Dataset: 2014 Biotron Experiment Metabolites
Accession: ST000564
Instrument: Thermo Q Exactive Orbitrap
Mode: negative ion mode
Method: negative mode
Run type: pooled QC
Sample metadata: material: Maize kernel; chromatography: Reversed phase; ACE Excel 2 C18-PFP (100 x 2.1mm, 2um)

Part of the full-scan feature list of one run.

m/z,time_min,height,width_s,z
98.955,16.41,1.3e5,22,-
551.183,16.41,7.9e4,6,-
581.455,16.41,6.8e4,5,1
483.195,16.41,1.5e5,6,1
142.982,16.42,2.1e5,2,-
96.969,16.42,1.7e5,1,-
364.210,16.42,4.2e4,6,1
619.168,16.42,4.1e4,6,1
486.397,16.43,1.2e5,68,-
842.635,16.43,1.2e5,9,-
926.381,16.43,7.2e4,72,1
387.114,16.43,7.2e4,15,-
816.618,16.43,4.8e4,19,1
649.443,16.43,4.3e4,4,-
559.474,16.43,3.7e4,5,-
106.041,16.44,2.4e5,1,-
140.986,16.45,2.1e5,11,-
536.180,16.45,6.4e4,63,-
142.982,16.45,1.9e5,2,-
925.376,16.45,1.3e5,68,-
487.401,16.45,4.2e4,66,-
407.041,16.46,8.8e4,108,-
112.953,16.46,4.9e4,7,-
113.017,16.48,4.4e4,2,-
100.961,16.48,1.2e5,4,-
112.955,16.49,3.7e4,3,-
407.203,16.50,1.2e5,15,1
112.972,16.50,8.8e4,9,-
744.954,16.53,3.4e4,29,-
96.969,16.54,1.8e5,8,-
91.003,16.55,9.5e4,4,-
112.954,16.55,4.7e4,5,-
111.007,16.59,8.2e4,18,-
142.982,16.60,2.0e5,9,-
144.977,16.60,1.0e5,19,-
113.017,16.63,5.0e4,8,-
140.986,16.64,2.2e5,5,-
142.982,16.65,2.0e5,1,-
144.977,16.65,1.0e5,3,-
538.127,16.67,4.5e4,30,-
